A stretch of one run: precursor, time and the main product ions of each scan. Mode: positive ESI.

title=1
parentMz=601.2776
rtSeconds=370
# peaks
[101.0582, 28.17]
[105.0321, 19.54]
[111.0406, 38.18]
[129.0539, 28.64]
[201.1097, 82.70]
[202.1131, 19.54]
[203.1173, 13.18]
[261.1132, 15.91]
[365.1324, 100.00]
[366.1365, 16.82]
[367.2436, 16.82]
[378.1935, 15.91]
[401.2064, 17.72]
[456.2692, 15.00]

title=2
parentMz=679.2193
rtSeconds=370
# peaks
[275.0778, 3.17]
[337.1024, 63.82]
[337.2021, 6.26]
[338.1062, 12.44]
[339.1053, 3.09]
[365.1331, 100.00]
[366.1369, 26.03]
[367.1397, 5.61]
[367.2421, 8.54]
[368.2526, 7.32]

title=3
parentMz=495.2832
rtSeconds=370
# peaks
[149.0592, 10.14]
[155.0457, 10.14]
[201.0226, 9.44]
[201.1074, 31.47]
[265.0814, 20.98]
[265.1208, 15.73]
[273.1684, 100.00]
[274.1714, 27.98]
[337.1333, 28.66]
[362.7518, 10.84]
[405.2404, 10.14]
[459.3064, 12.94]
[477.2954, 26.93]
[478.2953, 10.14]

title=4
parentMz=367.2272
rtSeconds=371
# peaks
[177.0908, 3.11]
[365.1333, 100.00]

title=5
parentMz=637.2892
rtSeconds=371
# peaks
[121.1047, 14.12]
[172.1254, 14.12]
[317.1328, 15.22]
[337.1002, 100.00]
[337.2033, 41.85]
[339.1002, 21.73]
[357.2182, 14.12]
[365.1354, 36.93]
[444.0925, 18.47]
[485.2541, 14.67]
[616.3268, 15.22]
[617.3536, 14.12]
[633.3525, 21.18]
[635.3154, 16.30]

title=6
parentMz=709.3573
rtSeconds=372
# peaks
[365.1334, 100.00]
[366.1353, 38.45]
[367.1404, 7.14]
[367.2426, 21.41]
[707.2737, 3.88]

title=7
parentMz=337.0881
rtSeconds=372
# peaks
[136.9393, 3.78]
[140.1099, 3.98]
[145.1003, 3.78]
[168.1062, 3.98]
[179.0007, 4.58]
[216.0416, 4.98]
[217.0758, 4.78]
[251.0350, 4.98]
[261.0667, 4.58]
[268.1785, 3.98]
[298.0824, 3.98]
[319.1649, 4.58]
[335.1221, 100.00]
[335.2191, 7.17]

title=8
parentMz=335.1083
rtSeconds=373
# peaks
[105.0317, 35.17]
[106.0360, 32.39]
[149.0229, 31.47]
[149.0586, 100.00]
[151.0587, 28.69]
[187.0396, 18.51]
[201.1751, 23.14]
[217.0759, 33.33]
[221.0823, 18.51]
[224.1317, 20.36]
[254.1139, 21.29]
[257.0763, 19.44]
[308.0257, 21.29]
[315.1392, 19.44]

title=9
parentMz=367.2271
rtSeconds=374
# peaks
[365.1336, 100.00]

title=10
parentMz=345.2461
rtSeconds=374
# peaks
[101.0582, 23.96]
[102.0633, 5.11]
[105.0312, 55.03]
[106.0353, 7.14]
[111.0425, 28.93]
[127.1460, 9.01]
[129.0528, 99.85]
[130.0576, 9.83]
[147.0619, 44.68]
[163.0739, 100.00]
[164.0784, 13.60]
[201.1125, 6.32]
[255.1935, 18.85]
[302.1415, 5.65]

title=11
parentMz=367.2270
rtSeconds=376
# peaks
[365.1331, 100.00]

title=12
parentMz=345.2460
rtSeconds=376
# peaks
[101.0603, 5.80]
[105.0319, 58.20]
[105.0678, 8.40]
[106.0367, 10.60]
[111.0414, 16.60]
[129.0524, 34.40]
[130.0569, 7.00]
[147.0625, 16.80]
[163.0739, 100.00]
[164.0756, 29.59]
[165.0752, 5.20]
[177.0864, 8.40]
[205.1225, 9.00]
[255.1891, 14.20]

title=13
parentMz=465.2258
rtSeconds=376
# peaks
[101.0555, 9.86]
[105.0323, 21.69]
[127.0730, 12.40]
[136.0845, 7.32]
[143.1046, 100.00]
[144.1069, 10.71]
[150.0611, 7.60]
[177.0886, 68.16]
[197.0111, 8.45]
[288.0896, 7.89]
[297.1563, 7.60]
[327.1851, 7.89]
[343.2086, 8.73]
[377.1915, 9.58]

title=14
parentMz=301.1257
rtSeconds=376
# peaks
[105.0320, 30.41]
[106.0687, 9.58]
[113.0940, 9.16]
[124.0455, 9.58]
[125.0950, 9.58]
[151.1053, 20.83]
[153.1208, 11.25]
[177.0889, 100.00]
[178.0896, 17.92]
[212.9812, 9.58]
[223.9591, 10.00]
[248.9899, 13.34]
[259.2517, 13.74]
[297.0587, 19.17]

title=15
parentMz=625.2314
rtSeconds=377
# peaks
[105.0311, 43.10]
[109.0959, 43.10]
[155.0829, 41.37]
[177.0889, 67.25]
[204.1412, 41.37]
[261.1131, 51.73]
[365.1335, 46.54]
[365.1416, 44.83]
[434.2628, 48.27]
[484.7639, 62.09]
[507.2382, 43.10]
[599.2657, 44.83]
[623.3048, 100.00]
[623.4219, 60.33]

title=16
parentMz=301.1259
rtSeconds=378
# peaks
[105.0307, 45.23]
[123.0390, 18.26]
[151.1082, 19.05]
[153.1602, 16.66]
[177.0878, 100.00]
[178.0890, 17.47]
[179.0007, 19.05]
[209.1886, 16.66]
[251.0301, 18.26]
[252.9964, 19.05]
[258.2549, 27.78]
[263.1654, 17.47]
[273.6993, 19.05]
[285.2664, 34.93]

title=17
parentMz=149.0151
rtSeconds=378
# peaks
[93.0343, 13.51]
[105.0315, 30.08]
[106.0342, 13.51]
[107.0436, 13.51]
[107.0847, 12.28]
[121.0265, 100.00]
[122.0277, 11.66]
[122.0562, 15.95]
[124.9995, 13.51]
[128.9490, 22.71]
[129.0168, 11.66]

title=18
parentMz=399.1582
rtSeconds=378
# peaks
[98.9817, 10.68]
[105.0330, 25.72]
[106.0380, 11.16]
[163.0740, 9.71]
[177.0885, 100.00]
[178.0922, 20.39]
[199.0657, 10.20]
[255.9555, 9.71]
[263.1654, 12.13]
[277.1403, 10.20]
[288.1469, 15.54]
[297.0604, 11.65]
[345.1252, 13.11]
[357.2222, 10.20]

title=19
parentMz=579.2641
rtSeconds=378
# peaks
[105.0296, 10.34]
[149.0592, 19.95]
[177.0901, 12.98]
[301.1393, 100.00]
[302.1461, 21.15]
[349.1628, 9.86]
[350.1672, 14.66]
[367.2427, 15.87]
[371.2362, 7.69]
[372.2499, 7.93]
[397.2232, 7.93]
[486.2578, 6.97]
[541.3293, 9.38]
[577.2921, 17.07]

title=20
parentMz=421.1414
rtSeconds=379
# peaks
[105.0324, 22.72]
[145.0811, 15.15]
[161.9866, 11.61]
[177.0918, 16.16]
[201.1046, 12.62]
[297.2179, 11.61]
[341.2662, 100.00]
[341.3533, 12.62]
[342.2697, 37.37]
[343.2734, 19.69]
[401.2156, 18.18]
[402.2193, 15.66]
[418.1776, 13.13]
[419.2679, 12.62]

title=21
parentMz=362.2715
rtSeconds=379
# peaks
[101.0559, 9.41]
[105.0326, 38.53]
[111.0425, 16.52]
[129.0523, 55.37]
[130.0563, 8.37]
[163.0735, 96.34]
[164.0752, 18.92]
[201.1091, 7.45]
[255.1938, 100.00]
[256.1960, 20.07]
[273.2018, 27.64]
[274.2091, 5.85]
[327.2522, 5.62]
[345.2594, 6.99]

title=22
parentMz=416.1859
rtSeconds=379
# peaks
[105.0322, 17.55]
[106.0339, 12.50]
[145.1194, 7.14]
[149.0569, 10.42]
[151.0967, 13.99]
[177.0892, 100.00]
[178.0925, 17.55]
[198.0375, 9.52]
[199.1688, 17.26]
[277.1389, 15.48]
[319.2821, 56.84]
[320.2852, 13.10]
[349.7128, 8.33]
[414.3981, 7.74]

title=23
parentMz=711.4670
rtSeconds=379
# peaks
[124.0477, 3.45]
[365.1340, 63.92]
[366.1349, 23.28]
[367.1382, 7.46]
[367.2423, 100.00]
[368.2476, 21.50]
[369.2507, 7.13]
[577.7786, 3.12]
[701.4314, 3.01]

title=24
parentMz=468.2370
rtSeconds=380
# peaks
[105.0315, 18.23]
[123.0428, 6.22]
[129.0895, 34.40]
[130.0930, 6.65]
[163.1069, 3.00]
[177.0894, 100.00]
[178.0918, 9.22]
[179.0957, 4.93]
[311.1147, 6.54]
[329.1912, 15.00]
[351.1828, 3.00]
[377.1919, 5.68]
[378.1970, 4.61]
[390.2010, 5.79]

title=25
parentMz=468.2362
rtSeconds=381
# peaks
[105.0310, 42.24]
[111.0419, 8.75]
[129.0886, 73.10]
[130.0959, 13.78]
[149.0575, 35.89]
[177.0892, 100.00]
[178.0932, 17.07]
[212.0479, 6.35]
[329.1940, 41.80]
[349.1688, 12.70]
[363.2293, 6.35]
[377.1860, 7.88]
[390.2161, 7.44]
[437.1885, 7.00]

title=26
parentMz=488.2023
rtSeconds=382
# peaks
[105.0319, 35.89]
[133.0832, 3.63]
[149.0577, 100.00]
[150.0603, 6.15]
[177.0880, 57.96]
[178.0898, 7.54]
[263.2319, 3.35]
[276.1551, 3.77]
[279.0469, 3.49]
[349.1621, 27.37]
[350.1647, 7.12]
[380.6706, 3.77]
[442.1920, 3.63]
[485.2828, 3.49]

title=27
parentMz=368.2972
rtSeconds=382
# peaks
[88.0710, 6.73]
[106.0844, 96.92]
[107.0856, 6.44]
[119.0850, 6.44]
[142.1315, 5.88]
[144.9302, 6.16]
[189.0379, 7.28]
[292.0580, 7.01]
[305.1744, 6.16]
[307.2583, 17.65]
[309.2725, 6.44]
[329.1826, 7.56]
[350.3018, 9.24]
[366.1367, 100.00]

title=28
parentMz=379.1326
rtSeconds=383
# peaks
[105.0327, 90.30]
[141.0207, 100.00]
[167.0104, 21.77]
[177.0885, 76.57]
[178.0923, 24.18]
[185.0106, 47.56]
[201.1111, 22.58]
[257.0678, 25.80]
[284.1032, 30.65]
[317.1315, 62.89]
[320.1379, 34.68]
[376.2272, 38.71]
[377.1962, 41.92]
[377.2326, 25.00]

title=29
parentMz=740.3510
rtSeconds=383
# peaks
[105.0316, 20.83]
[111.0422, 19.90]
[129.0519, 12.23]
[177.0889, 100.00]
[178.0924, 11.92]
[201.1094, 52.25]
[377.1932, 55.52]
[401.2133, 42.80]
[529.2651, 15.78]
[577.2982, 32.81]
[578.2986, 12.07]
[705.3504, 15.01]
[723.3574, 20.74]
[724.3657, 16.96]

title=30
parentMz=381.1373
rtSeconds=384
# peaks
[105.0319, 10.22]
[123.0113, 6.32]
[129.0754, 7.06]
[177.0880, 8.51]
[212.9695, 7.30]
[214.1200, 6.57]
[257.0700, 13.87]
[275.0775, 15.82]
[317.1271, 6.32]
[320.1458, 6.32]
[361.0973, 8.27]
[379.1472, 100.00]
[379.2091, 12.89]
[379.2453, 12.89]

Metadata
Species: Homo sapiens
Instrument: maXis
Study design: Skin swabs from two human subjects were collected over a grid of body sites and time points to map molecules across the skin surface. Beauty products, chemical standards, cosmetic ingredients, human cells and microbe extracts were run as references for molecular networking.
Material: skin swab
Title: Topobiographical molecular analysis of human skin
